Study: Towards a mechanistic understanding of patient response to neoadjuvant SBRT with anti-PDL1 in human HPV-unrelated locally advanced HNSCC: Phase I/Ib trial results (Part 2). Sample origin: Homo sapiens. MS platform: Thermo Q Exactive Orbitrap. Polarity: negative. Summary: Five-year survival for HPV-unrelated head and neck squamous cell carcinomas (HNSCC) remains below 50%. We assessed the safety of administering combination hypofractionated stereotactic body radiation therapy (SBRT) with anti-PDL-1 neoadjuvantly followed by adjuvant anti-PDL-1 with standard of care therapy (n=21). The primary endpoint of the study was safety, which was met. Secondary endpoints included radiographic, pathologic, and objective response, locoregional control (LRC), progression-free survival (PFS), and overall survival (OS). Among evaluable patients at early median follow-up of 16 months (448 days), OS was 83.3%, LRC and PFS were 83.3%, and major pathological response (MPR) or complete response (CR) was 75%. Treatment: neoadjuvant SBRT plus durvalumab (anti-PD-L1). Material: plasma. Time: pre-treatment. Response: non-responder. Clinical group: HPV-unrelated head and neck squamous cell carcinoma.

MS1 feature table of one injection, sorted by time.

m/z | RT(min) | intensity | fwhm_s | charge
281.249 | 3.80 | 3.2e4 | 6 | -
239.105 | 3.80 | 2.8e4 | 3 | -
204.088 | 3.80 | 2.8e4 | 1 | -
191.093 | 3.80 | 2.7e4 | 4 | -
216.088 | 3.80 | 2.6e4 | 3 | -
176.093 | 3.80 | 2.3e4 | 2 | -
213.149 | 3.80 | 2.1e4 | 3 | -
175.097 | 3.80 | 2.1e4 | 6 | -
202.945 | 3.80 | 1.8e4 | 7 | -
111.055 | 3.80 | 1.6e4 | 2 | -
141.984 | 3.80 | 1.3e4 | 3 | -
164.888 | 3.81 | 1.0e5 | 4 | -
173.117 | 3.81 | 9.4e4 | 5 | -
245.082 | 3.81 | 6.8e4 | 5 | -
161.889 | 3.81 | 6.0e4 | 4 | -
162.887 | 3.81 | 5.8e4 | 3 | -
376.226 | 3.81 | 5.6e4 | 5 | -
201.149 | 3.81 | 4.4e4 | 6 | -
145.086 | 3.81 | 3.9e4 | 5 | -
166.890 | 3.81 | 3.5e4 | 5 | -
581.329 | 3.81 | 3.0e4 | 4 | -
271.228 | 3.81 | 2.5e4 | 8 | -
130.086 | 3.81 | 2.4e4 | 6 | -
287.186 | 3.81 | 2.4e4 | 3 | -
241.074 | 3.81 | 2.2e4 | 13 | -
285.989 | 3.82 | 9.9e4 | 6 | -
76.969 | 3.82 | 8.5e4 | 24 | -
95.979 | 3.82 | 5.2e4 | 24 | -
163.889 | 3.82 | 3.8e4 | 4 | -
158.889 | 3.82 | 3.8e4 | 2 | -
206.905 | 3.82 | 3.2e4 | 8 | -
203.904 | 3.82 | 2.8e4 | 6 | -
156.996 | 3.82 | 2.4e4 | 5 | -
169.051 | 3.82 | 1.9e4 | 5 | -
236.916 | 3.82 | 1.5e5 | 5 | -
201.904 | 3.82 | 4.3e4 | 11 | -
203.128 | 3.82 | 3.1e4 | 6 | -
164.010 | 3.82 | 3.0e4 | 25 | -
215.165 | 3.82 | 2.1e4 | 6 | -
229.180 | 3.82 | 1.9e4 | 4 | -
144.897 | 3.82 | 1.4e4 | 26 | -
285.083 | 3.83 | 1.6e5 | 18 | -
238.911 | 3.83 | 1.2e5 | 5 | -
187.133 | 3.83 | 1.0e5 | 5 | -
580.326 | 3.83 | 8.3e4 | 5 | -
204.903 | 3.83 | 7.6e4 | 8 | -
568.362 | 3.83 | 6.1e4 | 9 | -
202.902 | 3.83 | 5.5e4 | 9 | -
299.099 | 3.83 | 4.8e4 | 10 | -
217.144 | 3.83 | 3.3e4 | 4 | -
147.029 | 3.83 | 3.3e4 | 10 | -
231.160 | 3.83 | 3.1e4 | 5 | -
200.903 | 3.83 | 3.0e4 | 5 | -
231.123 | 3.83 | 2.5e4 | 7 | -
146.897 | 3.83 | 2.1e4 | 23 | -
169.086 | 3.83 | 2.1e4 | 5 | -
818.554 | 3.83 | 1.9e4 | 5 | -
99.970 | 3.83 | 1.9e4 | 5 | -
248.939 | 3.83 | 1.8e4 | 14 | -
356.848 | 3.83 | 1.8e4 | 5 | -
433.235 | 3.83 | 1.4e4 | 4 | -
820.567 | 3.83 | 1.3e4 | 3 | -
143.898 | 3.83 | 1.2e4 | 32 | -
593.479 | 3.83 | 3.1e4 | 6 | -
177.948 | 3.83 | 2.5e4 | 4 | -
241.870 | 3.83 | 1.6e4 | 18 | -
259.191 | 3.83 | 1.5e4 | 5 | -
273.207 | 3.83 | 1.5e4 | 2 | -
318.885 | 3.83 | 1.3e4 | 3 | -
133.013 | 3.84 | 3.7e4 | 11 | -
346.056 | 3.84 | 3.1e4 | 16 | -
245.175 | 3.84 | 2.6e4 | 4 | -
152.082 | 3.84 | 1.2e4 | 24 | -
178.944 | 3.85 | 1.2e5 | 7 | -
242.872 | 3.85 | 1.1e5 | 26 | -
199.896 | 3.85 | 7.6e4 | 4 | -
262.819 | 3.85 | 3.2e4 | 8 | -
171.138 | 3.85 | 2.4e4 | 7 | -
240.076 | 3.85 | 2.2e4 | 14 | -
259.819 | 3.85 | 2.2e4 | 14 | -
193.023 | 3.85 | 2.1e4 | 16 | -
93.000 | 3.85 | 2.1e4 | 14 | -
279.871 | 3.85 | 1.5e4 | 2 | -
253.217 | 3.85 | 1.4e4 | 3 | -
140.899 | 3.85 | 1.2e4 | 25 | -
239.871 | 3.85 | 1.2e5 | 26 | -
569.365 | 3.85 | 2.0e4 | 4 | -
215.009 | 3.86 | 1.1e5 | 13 | -
309.856 | 3.86 | 3.2e4 | 10 | -
234.872 | 3.87 | 1.7e5 | 26 | -
236.870 | 3.87 | 1.1e5 | 24 | -
312.855 | 3.87 | 5.0e4 | 10 | -
111.007 | 3.87 | 4.9e4 | 19 | -
310.854 | 3.87 | 3.9e4 | 9 | -
306.857 | 3.87 | 3.6e4 | 10 | -
308.855 | 3.87 | 2.1e4 | 10 | -
240.081 | 3.87 | 1.4e4 | 7 | -
143.914 | 3.87 | 8.5e4 | 10 | -
590.346 | 3.87 | 3.9e4 | 5 | 1
260.818 | 3.87 | 2.8e4 | 9 | -
299.044 | 3.87 | 2.6e4 | 9 | -
98.905 | 3.87 | 1.7e4 | 16 | -
246.936 | 3.87 | 1.7e4 | 16 | -
256.820 | 3.87 | 1.6e4 | 12 | -
365.003 | 3.87 | 1.4e4 | 18 | -
584.356 | 3.87 | 1.3e4 | 4 | -
110.071 | 3.87 | 1.3e4 | 22 | -
66.010 | 3.87 | 1.1e4 | 4 | -
168.988 | 3.87 | 1.1e4 | 4 | -
116.981 | 3.87 | 1.1e4 | 3 | -
173.008 | 3.88 | 3.3e4 | 14 | -
314.858 | 3.88 | 2.2e4 | 9 | -
311.856 | 3.88 | 2.0e4 | 10 | -
256.846 | 3.88 | 1.6e4 | 8 | -
200.949 | 3.88 | 1.4e4 | 9 | -
595.493 | 3.88 | 1.3e4 | 4 | -
78.958 | 3.89 | 1.2e5 | 21 | -
171.909 | 3.89 | 4.8e4 | 8 | -
155.864 | 3.89 | 1.8e4 | 7 | -
145.013 | 3.89 | 1.5e4 | 4 | -
100.966 | 3.89 | 1.4e4 | 8 | -
196.894 | 3.89 | 4.1e4 | 9 | -
184.954 | 3.89 | 3.3e4 | 10 | -
138.894 | 3.89 | 1.6e4 | 13 | -
264.952 | 3.89 | 1.6e4 | 20 | -
183.102 | 3.89 | 8.8e3 | 2 | -
138.889 | 3.90 | 7.9e4 | 14 | -
290.945 | 3.90 | 2.2e4 | 11 | -
90.008 | 3.90 | 1.3e4 | 2 | -
155.070 | 3.90 | 8.8e3 | 3 | -
141.066 | 3.90 | 8.8e3 | 3 | -
153.867 | 3.91 | 2.7e4 | 7 | -
210.078 | 3.91 | 1.2e4 | 3 | -
125.899 | 3.91 | 1.1e4 | 3 | -
247.938 | 3.91 | 9.1e3 | 4 | -
215.092 | 3.91 | 8.4e3 | 3 | -
127.075 | 3.91 | 8.3e3 | 5 | -
214.859 | 3.92 | 5.4e4 | 10 | -
176.935 | 3.92 | 2.6e4 | 13 | -
286.083 | 3.92 | 1.7e4 | 9 | -
330.034 | 3.92 | 1.2e4 | 11 | -
398.762 | 3.92 | 1.2e4 | 9 | -
84.020 | 3.92 | 1.1e4 | 9 | -
199.170 | 3.92 | 1.0e4 | 6 | -
242.867 | 3.92 | 9.1e3 | 2 | -
169.833 | 3.93 | 1.8e4 | 9 | -
414.887 | 3.93 | 1.8e4 | 9 | -
372.808 | 3.93 | 1.5e4 | 7 | -
521.983 | 3.93 | 1.3e4 | 4 | -
335.797 | 3.93 | 1.3e4 | 9 | -
397.762 | 3.93 | 1.2e4 | 8 | -
234.819 | 3.94 | 4.5e4 | 6 | -
292.837 | 3.94 | 4.1e4 | 8 | -
273.942 | 3.94 | 1.7e4 | 8 | -
171.830 | 3.94 | 1.4e4 | 5 | -
132.867 | 3.94 | 1.3e4 | 7 | -
120.895 | 3.94 | 1.2e4 | 6 | -
158.949 | 3.94 | 1.2e4 | 9 | -
380.257 | 3.94 | 1.1e4 | 4 | -
221.066 | 3.94 | 8.9e3 | 5 | -
215.859 | 3.94 | 7.6e3 | 4 | -
248.973 | 3.94 | 7.6e3 | 3 | -
199.850 | 3.95 | 1.5e4 | 10 | -
98.965 | 3.95 | 1.5e4 | 16 | -
129.044 | 3.95 | 1.3e4 | 20 | -
217.853 | 3.96 | 1.2e5 | 11 | -
218.852 | 3.96 | 3.6e4 | 9 | -
236.817 | 3.96 | 1.5e4 | 5 | -
412.886 | 3.96 | 1.2e4 | 6 | -
369.005 | 3.96 | 1.1e4 | 8 | -
316.779 | 3.97 | 2.3e4 | 8 | -
161.912 | 3.97 | 2.0e4 | 12 | -
177.902 | 3.97 | 2.0e4 | 12 | -
167.836 | 3.97 | 1.7e4 | 8 | -
176.894 | 3.97 | 1.5e4 | 15 | -
126.055 | 3.97 | 1.1e4 | 4 | -
408.888 | 3.97 | 8.3e3 | 4 | -
175.071 | 3.97 | 7.9e3 | 3 | -
142.981 | 3.97 | 7.7e3 | 3 | -
192.890 | 3.97 | 2.7e4 | 24 | -
184.889 | 3.98 | 3.6e4 | 29 | -
399.762 | 3.98 | 1.1e4 | 3 | -
427.025 | 3.98 | 1.1e4 | 25 | -
340.796 | 3.99 | 1.1e5 | 13 | -
338.795 | 3.99 | 7.9e4 | 12 | -
337.796 | 3.99 | 7.5e4 | 12 | -
334.797 | 3.99 | 6.7e4 | 12 | -
339.796 | 3.99 | 5.2e4 | 12 | -
125.899 | 3.99 | 1.4e4 | 13 | -
400.762 | 3.99 | 1.4e4 | 10 | -
342.798 | 4.00 | 4.5e4 | 12 | -
336.795 | 4.00 | 4.1e4 | 12 | -
285.942 | 4.00 | 1.2e4 | 26 | -
66.010 | 4.00 | 1.1e4 | 10 | -
141.054 | 4.00 | 8.7e3 | 13 | -
192.910 | 4.01 | 7.0e4 | 20 | -
442.017 | 4.01 | 2.0e4 | 25 | -
202.928 | 4.01 | 7.7e3 | 3 | -
66.016 | 4.02 | 5.1e4 | 24 | -
138.909 | 4.02 | 3.1e4 | 11 | -
96.976 | 4.02 | 2.7e4 | 18 | -
341.795 | 4.02 | 2.0e4 | 11 | -
482.961 | 4.02 | 2.0e4 | 10 | -
124.058 | 4.02 | 1.3e4 | 13 | -
117.003 | 4.02 | 1.1e4 | 16 | -
155.070 | 4.02 | 9.7e3 | 9 | -
176.858 | 4.02 | 9.1e3 | 5 | -
258.818 | 4.02 | 9.0e3 | 2 | -
329.030 | 4.02 | 9.9e4 | 27 | -
505.988 | 4.02 | 8.8e4 | 25 | 1
426.022 | 4.02 | 8.6e4 | 25 | -
291.083 | 4.02 | 6.5e4 | 16 | -
190.887 | 4.02 | 6.1e4 | 29 | -
188.887 | 4.02 | 4.0e4 | 27 | -
353.010 | 4.02 | 3.7e4 | 23 | -
187.888 | 4.02 | 3.6e4 | 26 | -
186.887 | 4.02 | 2.5e4 | 24 | -
137.071 | 4.02 | 1.6e4 | 25 | -
174.860 | 4.02 | 1.1e4 | 10 | -
170.046 | 4.02 | 8.0e3 | 5 | -
156.920 | 4.03 | 3.5e4 | 21 | -
117.044 | 4.03 | 2.1e4 | 16 | -
146.054 | 4.03 | 1.7e4 | 13 | -
87.044 | 4.03 | 1.5e4 | 26 | -
521.983 | 4.03 | 1.3e4 | 7 | -
100.924 | 4.03 | 1.1e4 | 25 | -
93.021 | 4.03 | 1.0e4 | 18 | -
107.037 | 4.04 | 3.0e4 | 14 | -
111.055 | 4.04 | 1.9e4 | 22 | -
214.073 | 4.04 | 1.5e4 | 13 | -
160.062 | 4.04 | 1.2e4 | 15 | -
100.984 | 4.04 | 5.3e4 | 19 | -
189.888 | 4.04 | 2.4e4 | 26 | -
177.859 | 4.04 | 1.5e4 | 11 | -
131.043 | 4.04 | 1.5e4 | 12 | -
103.029 | 4.04 | 9.6e3 | 13 | -
230.104 | 4.04 | 9.3e3 | 8 | -
313.065 | 4.04 | 8.5e3 | 4 | -
118.950 | 4.05 | 1.1e4 | 9 | -
108.038 | 4.05 | 1.1e4 | 3 | -
131.035 | 4.06 | 1.1e5 | 14 | -
213.001 | 4.06 | 3.9e4 | 14 | -
187.062 | 4.06 | 3.5e4 | 15 | -
162.959 | 4.06 | 2.7e4 | 9 | -
273.883 | 4.06 | 2.2e4 | 10 | -
368.985 | 4.06 | 1.9e4 | 19 | -
184.874 | 4.06 | 1.7e4 | 11 | -
228.088 | 4.06 | 1.4e4 | 11 | -
204.088 | 4.06 | 1.3e4 | 12 | -
172.051 | 4.06 | 1.2e4 | 15 | -
119.043 | 4.06 | 1.1e4 | 19 | -
199.062 | 4.06 | 1.1e4 | 9 | -
182.874 | 4.06 | 1.0e4 | 7 | -
196.062 | 4.06 | 9.9e3 | 7 | -
178.876 | 4.06 | 9.9e3 | 3 | -
272.883 | 4.07 | 9.2e4 | 19 | -
99.005 | 4.07 | 5.0e4 | 19 | -
218.949 | 4.07 | 4.4e4 | 9 | -
176.983 | 4.07 | 4.2e4 | 13 | -
92.926 | 4.07 | 3.9e4 | 11 | -
190.954 | 4.07 | 3.8e4 | 9 | -
74.960 | 4.07 | 3.8e4 | 14 | -
369.982 | 4.07 | 3.1e4 | 14 | -
206.897 | 4.07 | 3.1e4 | 9 | -
166.993 | 4.07 | 2.7e4 | 10 | -
190.073 | 4.07 | 2.7e4 | 12 | -
76.957 | 4.07 | 1.5e4 | 14 | -
108.044 | 4.07 | 1.4e4 | 21 | -
128.979 | 4.07 | 1.1e4 | 9 | -
230.880 | 4.07 | 1.1e4 | 7 | -
119.035 | 4.07 | 1.1e4 | 11 | -
128.003 | 4.07 | 1.1e4 | 7 | -
228.931 | 4.07 | 1.0e4 | 5 | -
188.093 | 4.07 | 1.0e4 | 6 | -
200.057 | 4.07 | 9.3e3 | 9 | -
154.974 | 4.07 | 7.8e3 | 5 | -
174.886 | 4.08 | 1.8e4 | 20 | -
208.920 | 4.08 | 1.6e4 | 10 | -
351.012 | 4.08 | 1.3e4 | 19 | -
178.902 | 4.08 | 1.2e4 | 11 | -
232.965 | 4.08 | 1.9e4 | 8 | -
280.989 | 4.08 | 1.5e4 | 13 | -
180.925 | 4.08 | 1.5e4 | 10 | -
256.926 | 4.08 | 8.0e3 | 3 | -
141.016 | 4.09 | 4.7e4 | 11 | -
142.948 | 4.09 | 1.6e4 | 10 | -
152.977 | 4.10 | 9.0e4 | 8 | -
144.922 | 4.10 | 8.3e4 | 17 | -
180.972 | 4.10 | 2.6e4 | 8 | -
122.974 | 4.10 | 1.5e4 | 28 | -
228.879 | 4.10 | 8.1e3 | 5 | -
116.971 | 4.11 | 2.0e4 | 12 | -
157.011 | 4.11 | 1.8e4 | 9 | -
142.982 | 4.11 | 1.4e4 | 18 | -
204.970 | 4.11 | 1.2e4 | 6 | -
101.932 | 4.11 | 1.2e4 | 18 | -
122.966 | 4.11 | 8.0e3 | 2 | -
164.956 | 4.11 | 4.4e4 | 15 | -
104.952 | 4.11 | 3.8e4 | 10 | -
118.941 | 4.11 | 2.1e4 | 11 | -
125.054 | 4.11 | 1.6e4 | 18 | -
169.051 | 4.11 | 1.4e4 | 13 | -
150.961 | 4.11 | 1.2e4 | 7 | -
188.938 | 4.11 | 1.1e4 | 8 | -
155.035 | 4.11 | 9.7e3 | 13 | -
102.955 | 4.12 | 1.2e5 | 13 | -
527.970 | 4.12 | 1.8e4 | 13 | -
210.078 | 4.12 | 1.5e4 | 11 | -
168.077 | 4.12 | 1.5e4 | 16 | -
254.961 | 4.12 | 1.2e4 | 14 | -
219.088 | 4.12 | 1.2e4 | 12 | -
248.960 | 4.12 | 1.1e4 | 3 | -
192.077 | 4.14 | 1.3e4 | 12 | -
262.852 | 4.14 | 1.1e4 | 15 | -
207.088 | 4.14 | 1.1e4 | 12 | -
122.071 | 4.14 | 1.0e4 | 8 | -
142.061 | 4.14 | 9.1e3 | 11 | -
148.050 | 4.14 | 1.9e5 | 14 | 1
134.035 | 4.14 | 1.7e5 | 19 | 1
123.055 | 4.14 | 1.5e5 | 28 | -
105.044 | 4.14 | 1.4e5 | 26 | -
163.061 | 4.14 | 1.1e5 | 12 | -
150.066 | 4.14 | 1.0e5 | 14 | -
175.061 | 4.14 | 6.6e4 | 14 | -
162.066 | 4.14 | 5.9e4 | 17 | -
133.039 | 4.14 | 5.6e4 | 15 | -
135.055 | 4.14 | 4.6e4 | 15 | -
160.050 | 4.14 | 4.5e4 | 15 | -
166.061 | 4.14 | 4.4e4 | 16 | -
178.061 | 4.14 | 4.0e4 | 15 | -
240.945 | 4.14 | 3.8e4 | 12 | -
161.046 | 4.14 | 3.6e4 | 17 | -
173.956 | 4.14 | 3.1e4 | 31 | -
231.937 | 4.14 | 3.0e4 | 16 | -
191.056 | 4.14 | 2.7e4 | 9 | -
193.072 | 4.14 | 2.5e4 | 13 | -
94.924 | 4.14 | 2.4e4 | 12 | -
184.985 | 4.14 | 2.3e4 | 32 | -
184.949 | 4.14 | 2.0e4 | 10 | -
174.066 | 4.14 | 2.0e4 | 17 | -
151.061 | 4.14 | 2.0e4 | 16 | -
184.915 | 4.14 | 1.9e4 | 11 | -
149.034 | 4.14 | 1.7e4 | 14 | -
137.054 | 4.14 | 1.6e4 | 10 | -
180.077 | 4.14 | 1.6e4 | 15 | -
194.988 | 4.14 | 1.5e4 | 8 | -
153.066 | 4.14 | 1.4e4 | 23 | -
143.035 | 4.14 | 1.4e4 | 22 | -
188.057 | 4.14 | 1.3e4 | 15 | -
176.082 | 4.14 | 1.3e4 | 15 | -
158.035 | 4.14 | 1.3e4 | 21 | -
190.061 | 4.14 | 1.2e4 | 12 | -
167.056 | 4.14 | 1.2e4 | 13 | -
139.061 | 4.14 | 1.1e4 | 13 | -
112.050 | 4.14 | 1.1e4 | 14 | -
155.946 | 4.14 | 1.1e4 | 27 | -
377.005 | 4.14 | 1.1e4 | 17 | -
196.072 | 4.14 | 1.1e4 | 15 | -
163.966 | 4.14 | 1.0e4 | 12 | -
92.013 | 4.14 | 1.0e4 | 18 | -
145.922 | 4.14 | 9.8e3 | 19 | -
232.083 | 4.14 | 9.7e3 | 11 | -
218.068 | 4.14 | 8.5e3 | 4 | -
134.972 | 4.15 | 9.0e4 | 11 | -
176.046 | 4.15 | 1.9e4 | 15 | -
156.954 | 4.15 | 1.6e4 | 7 | -
169.061 | 4.15 | 1.4e4 | 22 | -
208.934 | 4.15 | 1.2e4 | 24 | -
164.963 | 4.15 | 1.1e4 | 9 | -
181.072 | 4.15 | 1.1e4 | 12 | -
154.935 | 4.15 | 8.9e3 | 10 | -
448.003 | 4.15 | 8.7e3 | 5 | -
313.065 | 4.15 | 7.3e3 | 3 | -
177.902 | 4.15 | 7.1e3 | 6 | -
220.083 | 4.16 | 8.0e3 | 7 | -
121.039 | 4.16 | 9.8e4 | 17 | -
238.833 | 4.16 | 7.3e4 | 21 | -
149.046 | 4.16 | 5.7e4 | 15 | -
94.028 | 4.16 | 4.3e4 | 17 | -
179.056 | 4.16 | 3.0e4 | 15 | -
152.938 | 4.16 | 2.8e4 | 15 | -
137.045 | 4.16 | 2.4e4 | 14 | -
338.988 | 4.16 | 2.0e4 | 27 | -
154.927 | 4.16 | 1.8e4 | 17 | -
141.984 | 4.16 | 1.8e4 | 26 | -
203.056 | 4.16 | 1.3e4 | 16 | -
194.939 | 4.16 | 1.3e4 | 14 | -
207.945 | 4.16 | 1.0e4 | 23 | -
101.974 | 4.16 | 1.0e4 | 8 | -
209.067 | 4.16 | 8.1e3 | 20 | -
217.072 | 4.17 | 1.2e4 | 10 | -
339.796 | 4.17 | 9.8e3 | 28 | -
155.070 | 4.17 | 8.0e3 | 6 | -
240.829 | 4.18 | 7.8e3 | 7 | -
163.889 | 4.20 | 7.4e3 | 5 | -
174.946 | 4.22 | 3.0e4 | 35 | -
113.925 | 4.22 | 8.3e3 | 17 | -
313.053 | 4.22 | 6.6e3 | 8 | -
402.995 | 4.23 | 3.2e4 | 27 | -
256.865 | 4.23 | 2.7e4 | 22 | -
